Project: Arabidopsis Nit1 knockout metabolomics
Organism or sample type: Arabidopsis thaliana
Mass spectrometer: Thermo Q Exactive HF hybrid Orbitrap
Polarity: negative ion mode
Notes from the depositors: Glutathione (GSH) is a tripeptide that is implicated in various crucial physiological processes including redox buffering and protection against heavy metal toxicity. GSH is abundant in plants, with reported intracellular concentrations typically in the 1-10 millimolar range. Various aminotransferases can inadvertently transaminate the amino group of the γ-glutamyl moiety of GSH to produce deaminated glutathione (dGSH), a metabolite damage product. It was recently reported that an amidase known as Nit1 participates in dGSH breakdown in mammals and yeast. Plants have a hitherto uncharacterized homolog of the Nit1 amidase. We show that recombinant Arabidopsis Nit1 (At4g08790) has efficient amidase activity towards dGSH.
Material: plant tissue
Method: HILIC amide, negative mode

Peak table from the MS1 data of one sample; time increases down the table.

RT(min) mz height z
2.94 408.042 1.1e6 -
2.94 112.030 6.6e5 -
2.94 193.910 3.2e5 -
2.95 247.892 6.8e5 -
2.96 287.041 6.2e5 -
2.98 164.937 2.5e5 -
3.03 62.587 2.2e6 -
3.03 61.395 2.1e6 -
3.04 197.906 6.6e5 -
3.04 164.937 3.2e5 -
3.05 62.399 7.8e5 -
3.06 403.085 3.8e6 -
3.06 254.015 7.1e5 -
3.06 159.886 2.6e5 -
3.08 242.899 5.7e5 -
3.09 286.897 3.6e5 -
3.09 237.140 2.5e6 -
3.10 560.275 2.0e6 -
3.10 61.590 2.8e5 -
3.11 269.907 3.2e6 -
3.11 61.395 2.2e6 -
3.11 100.932 9.5e5 -
3.11 229.081 8.9e5 -
3.11 282.902 8.8e5 -
3.11 173.008 3.2e5 -
3.12 245.895 3.7e6 -
3.12 303.887 1.7e6 -
3.12 63.992 4.3e5 -
3.12 182.045 2.6e5 -
3.13 240.036 2.6e6 -
3.13 242.899 3.4e5 -
3.15 62.388 3.1e5 -
3.17 159.886 5.9e5 -
3.19 265.912 1.3e6 -
3.19 308.026 2.8e5 -
3.20 164.937 3.9e5 -
3.22 100.932 7.5e5 -
3.22 63.992 3.7e5 -
3.23 103.919 1.8e6 -
3.23 116.927 7.8e5 -
3.23 115.920 3.7e5 -
3.23 60.474 2.6e5 -
3.24 213.916 2.6e6 -
3.24 269.907 1.9e6 -
3.24 200.020 9.7e5 -
3.24 188.903 8.7e5 -
3.24 247.892 5.2e5 -
3.24 61.590 3.4e5 -
3.24 115.039 2.6e5 -
3.26 149.912 1.0e6 -
3.26 212.004 6.5e5 -
3.27 193.910 3.7e5 -
3.27 115.002 2.2e5 -
3.29 61.579 8.0e5 -
3.29 218.103 2.6e6 -
3.30 211.024 2.8e6 -
3.32 242.899 3.7e5 -
3.34 62.587 2.4e6 -
3.37 91.002 3.1e5 -
3.38 175.024 3.1e6 -
3.38 345.046 2.2e6 -
3.38 269.907 1.6e6 -
3.38 408.042 1.4e6 -
3.39 385.114 1.0e6 -
3.39 112.027 5.0e5 -
3.39 182.045 3.2e5 -
3.39 112.029 3.2e5 -
3.43 124.983 3.8e6 -
3.43 103.919 2.3e6 -
3.43 239.903 2.1e6 -
3.43 269.907 1.7e6 -
3.43 197.906 1.3e6 -
3.43 265.912 1.2e6 -
3.43 193.910 7.6e5 -
3.43 62.388 3.3e5 -
3.43 186.905 1.5e6 -
3.44 388.089 2.7e5 -
3.45 242.899 7.0e5 -
3.45 247.892 6.4e5 -
3.45 200.020 3.1e5 -
3.47 61.395 2.4e6 -
3.47 182.045 3.6e5 -
3.48 287.041 8.1e5 -
3.49 257.894 4.1e5 -
3.49 115.920 4.1e5 -
3.49 230.013 3.6e5 -
3.52 61.396 1.4e6 -
3.55 282.902 8.7e5 -
3.56 582.184 9.6e5 -
3.58 193.910 6.0e5 -
3.58 188.903 2.9e5 -
3.60 62.388 3.9e5 -
3.63 62.588 2.2e6 -
3.64 124.983 3.3e6 -
3.64 282.010 3.1e5 -
3.65 257.894 3.9e5 -
3.65 255.019 3.0e5 -
3.67 303.887 2.5e6 -
3.67 264.000 1.0e6 -
3.67 269.907 9.8e5 -
3.67 116.927 9.0e5 -
3.67 248.894 2.5e5 -
3.68 247.947 3.9e6 -
3.71 62.587 2.5e6 -
3.71 61.395 2.4e6 -
3.71 269.907 1.2e6 -
3.72 240.902 2.5e6 -
3.72 211.901 1.5e6 -
3.72 197.906 1.2e6 -
3.72 164.937 9.2e5 -
3.72 165.907 4.2e5 -
3.72 369.923 3.3e5 -
3.72 213.916 2.3e6 -
3.72 205.914 1.9e6 -
3.72 182.045 1.7e6 -
3.72 115.920 9.2e5 -
3.73 62.399 7.1e5 -
3.75 309.101 2.6e6 -
3.75 741.473 1.6e6 1
3.75 743.488 9.2e5 -
3.75 815.500 8.6e5 -
3.75 179.001 7.9e5 -
3.75 114.018 1.8e6 -
3.75 263.016 1.3e6 1
3.75 300.021 7.3e5 -
3.75 237.044 3.8e5 -
3.76 115.003 1.7e6 1
3.76 91.002 1.5e6 -
3.76 100.932 1.4e6 -
3.76 101.023 5.7e5 -
3.76 282.010 5.6e5 -
3.76 182.926 3.2e5 -
3.76 237.008 2.9e5 -
3.77 214.880 2.3e6 -
3.77 129.018 1.4e6 -
3.77 216.877 8.1e5 -
3.77 264.000 5.8e5 -
3.77 224.827 5.3e5 -
3.77 248.922 4.6e5 -
3.77 254.948 4.1e5 -
3.77 133.013 3.9e5 -
3.77 133.066 3.8e5 -
3.77 301.032 3.5e5 -
3.77 88.003 3.1e5 -
3.77 154.998 2.6e5 -
3.77 101.933 2.4e5 -
3.77 198.021 2.2e5 -
3.77 394.099 2.1e5 -
3.78 132.867 7.6e5 -
3.78 412.183 5.7e5 -
3.78 222.830 5.4e5 -
3.78 516.152 5.3e5 -
3.78 385.114 3.3e5 -
3.78 136.891 3.0e5 -
3.78 224.869 2.9e5 -
3.78 201.004 2.9e5 -
3.78 596.163 2.7e5 -
3.78 338.037 2.1e5 -
3.78 61.996 1.0e6 -
3.79 146.965 1.7e6 -
3.81 129.018 1.4e6 1
3.81 128.009 1.0e6 -
3.82 344.099 3.2e5 1
3.84 99.008 1.0e6 -
3.84 144.922 4.9e5 -
3.84 100.932 1.6e6 -
3.84 115.003 1.2e6 -
3.84 122.024 5.5e5 -
3.84 152.034 4.1e5 -
3.84 163.060 2.4e5 -
3.85 115.920 4.0e5 -
3.86 142.998 1.9e6 -
3.87 197.807 3.4e6 1
3.87 195.810 2.7e6 -
3.87 129.018 1.7e6 -
3.87 448.183 1.6e6 1
3.87 431.193 8.7e5 1
3.87 132.867 8.5e5 -
3.87 134.894 7.5e5 -
3.87 231.932 5.9e5 -
3.87 161.081 5.8e5 1
3.87 201.802 3.5e5 -
3.87 395.193 2.1e5 1
3.88 468.130 1.6e6 1
3.88 122.024 8.7e5 1
3.88 498.141 8.2e5 1
3.88 464.178 3.6e5 1
3.88 209.066 3.5e5 -
3.88 309.119 3.4e5 1
3.88 100.932 1.5e6 -
3.91 91.002 1.8e6 -
3.91 132.867 9.7e5 -
3.92 87.008 3.1e6 -
3.92 149.045 4.3e5 -
3.92 202.018 3.1e5 -
3.93 321.058 3.6e5 -
3.93 155.865 2.8e5 -
3.93 117.367 2.4e5 -
3.93 116.671 2.3e5 -
3.94 91.003 1.7e6 -
3.94 281.855 2.5e5 -
3.95 153.868 3.6e5 -
3.95 115.486 2.1e5 -
3.96 201.996 3.5e5 -
3.96 241.884 2.3e5 -
3.97 277.861 9.9e5 -
3.97 309.047 8.2e5 -
3.97 216.944 7.3e5 -
3.97 273.002 4.8e5 -
3.97 279.858 7.8e5 -
3.97 200.020 6.3e5 -
3.97 240.036 5.1e5 -
3.97 257.028 3.2e5 -
3.97 213.017 3.2e5 -
3.98 61.996 6.1e5 -
3.99 217.970 4.0e5 -
3.99 189.076 3.0e5 -
4.00 377.109 3.0e5 1
4.00 87.007 2.9e6 -
4.00 91.002 2.0e6 -
4.00 364.089 1.0e6 -
4.00 175.060 7.5e5 -
4.00 101.023 5.8e5 -
4.00 117.043 4.6e5 -
4.00 167.045 4.2e5 -
4.00 235.918 2.5e5 -
4.00 404.069 2.4e5 -
4.01 146.965 1.6e6 -
4.01 189.857 1.0e6 -
4.01 61.989 2.8e5 -
4.01 243.064 2.7e5 -
4.03 118.022 2.6e6 -
4.03 101.023 5.0e5 -
4.04 337.070 3.2e5 -
4.04 111.008 5.1e5 -
4.06 181.071 3.7e5 -
4.07 89.023 3.0e6 -
4.07 146.965 1.4e6 -
4.07 100.932 1.2e6 -
4.07 162.939 9.0e5 -
4.07 114.018 7.6e5 -
4.07 322.093 4.1e5 -
4.07 237.044 3.7e5 -
4.07 257.819 2.6e5 -
4.07 255.822 2.5e5 -
4.07 146.938 3.0e5 -
4.09 348.102 3.9e5 -
4.10 61.996 3.1e5 -
4.10 301.093 2.1e5 -
4.11 101.023 4.4e5 -
4.11 187.860 1.5e6 -
4.12 347.099 2.5e6 -
4.12 177.040 9.2e5 1
4.13 147.065 2.3e6 -
4.13 350.037 1.7e6 1
4.13 115.003 1.2e6 -
4.13 387.130 9.6e5 1
4.13 71.013 6.4e5 -
4.13 388.053 4.7e5 1
4.13 186.113 3.8e5 -
4.13 195.033 3.7e5 -
4.13 134.894 3.6e5 -
4.13 190.928 3.1e5 -
4.13 387.166 2.8e5 1
4.14 100.932 1.0e6 -
4.15 129.018 3.6e6 -
4.15 145.013 6.1e5 -
4.15 91.002 1.9e6 1
4.15 85.028 1.1e6 -
4.16 112.987 3.4e6 -
4.18 91.002 1.9e6 1
4.18 103.002 1.1e6 -
4.18 100.011 6.5e5 -
4.19 293.035 2.9e5 -
4.19 72.992 2.6e6 -
4.19 132.867 1.5e6 -
4.19 134.864 1.0e6 -
4.19 253.039 8.9e5 1
4.19 160.841 6.0e5 -
4.19 189.076 5.6e5 -
4.19 351.862 4.8e5 -
4.19 315.885 3.7e5 -
4.19 140.985 3.5e5 -
4.19 353.859 3.5e5 -
4.19 269.031 2.7e5 -
4.19 325.015 2.4e5 -
4.19 62.984 2.3e5 -
4.19 105.018 2.3e5 -
4.19 164.835 2.3e5 -
4.19 317.882 2.2e5 -
4.20 309.047 1.5e6 1
4.20 323.018 6.9e5 -
4.20 162.838 6.0e5 -
4.20 281.052 4.5e5 -
4.20 345.119 4.5e5 -
4.20 581.189 2.3e5 -
4.21 127.003 5.7e5 -
4.22 101.023 2.2e6 -
4.22 172.969 6.2e5 -
4.22 136.862 5.5e5 -
4.22 290.945 2.3e5 -
4.22 292.031 2.8e6 -
4.22 243.051 1.8e6 1
4.22 114.018 1.1e6 -
4.22 288.044 7.8e5 -
4.22 151.003 5.4e5 -
4.22 169.013 5.0e5 -
4.22 468.131 3.4e5 -
4.22 166.995 3.1e5 -
4.22 255.013 2.9e5 -
4.22 385.151 2.7e5 -
4.23 208.985 3.8e6 1
4.23 83.013 3.7e6 1
4.23 115.002 2.3e6 -
4.23 100.932 1.2e6 -
4.23 353.052 8.0e5 -
4.23 159.029 6.0e5 -
4.23 142.991 5.1e5 -
4.23 361.151 4.9e5 -
4.23 299.114 3.8e5 -
4.23 248.024 3.7e5 -
4.23 141.018 3.2e5 -
4.23 256.971 2.7e5 -
4.24 100.003 3.7e6 -
4.24 306.047 1.4e6 -
4.24 172.966 1.1e6 -
4.24 63.503 1.0e6 -
4.24 127.003 8.0e5 -
4.24 142.966 5.7e5 -
4.24 469.082 3.8e5 -
4.24 98.989 3.5e5 -
4.24 135.029 3.1e5 -
4.24 311.169 3.0e5 -
4.24 353.109 2.9e5 -
4.24 99.004 2.3e5 -
4.24 223.046 1.2e6 -
4.24 173.001 1.1e6 -
4.24 63.505 5.2e5 -
4.24 67.018 5.2e5 -
4.24 347.007 5.0e5 -
4.24 182.969 4.3e5 -
4.24 84.992 3.4e5 -
4.24 173.023 2.5e5 -
4.25 101.023 2.5e6 -
4.25 176.027 8.3e5 -
4.25 183.999 6.7e5 -
4.25 245.007 4.5e5 -
4.25 347.050 4.2e5 -
4.25 320.062 4.2e5 -
4.25 409.099 4.1e5 -
4.25 228.980 3.3e5 -
4.25 373.022 2.9e5 -
4.26 193.023 3.3e5 -
4.26 351.057 3.0e5 -
4.27 73.028 1.9e6 -
4.27 88.987 5.9e5 -
4.27 68.997 4.4e5 -
4.27 60.992 2.5e5 -
4.27 229.055 2.4e5 -
4.28 80.915 3.7e6 -
4.28 220.018 2.0e6 1
4.28 287.005 1.6e6 -
4.28 391.033 1.5e6 -
4.28 275.041 1.3e6 -
4.28 837.484 1.2e6 1
4.28 516.152 1.1e6 1
4.28 226.983 9.5e5 -
4.28 86.756 8.1e5 -
4.28 238.028 6.9e5 -
4.28 400.945 6.8e5 -
4.28 254.000 6.5e5 -
4.28 61.996 4.5e5 -
4.28 390.037 4.0e5 -
4.28 290.945 3.8e5 -
4.28 185.008 3.8e5 -
4.28 86.758 3.7e5 -
4.28 189.003 3.6e5 -
4.28 96.992 3.6e5 -
4.28 228.051 3.4e5 -
4.28 217.071 3.3e5 -
4.28 240.996 3.3e5 -
4.28 91.259 3.3e5 -
4.28 303.036 3.1e5 -
4.28 227.020 2.8e5 -
4.29 78.917 3.1e6 -
4.29 259.119 9.1e5 -
4.29 130.022 2.9e6 -
4.29 87.007 2.8e6 -
4.29 73.028 1.6e6 -
4.29 176.817 6.9e5 -
4.29 204.791 4.7e5 -
4.29 129.045 4.2e5 -
4.29 399.094 3.3e5 -
4.29 366.967 2.8e5 -
4.30 366.040 3.3e6 1
4.30 147.029 2.7e6 -
4.30 124.987 1.9e6 -
4.30 815.500 1.3e6 1
4.30 339.093 1.1e6 -
4.30 384.050 9.6e5 -
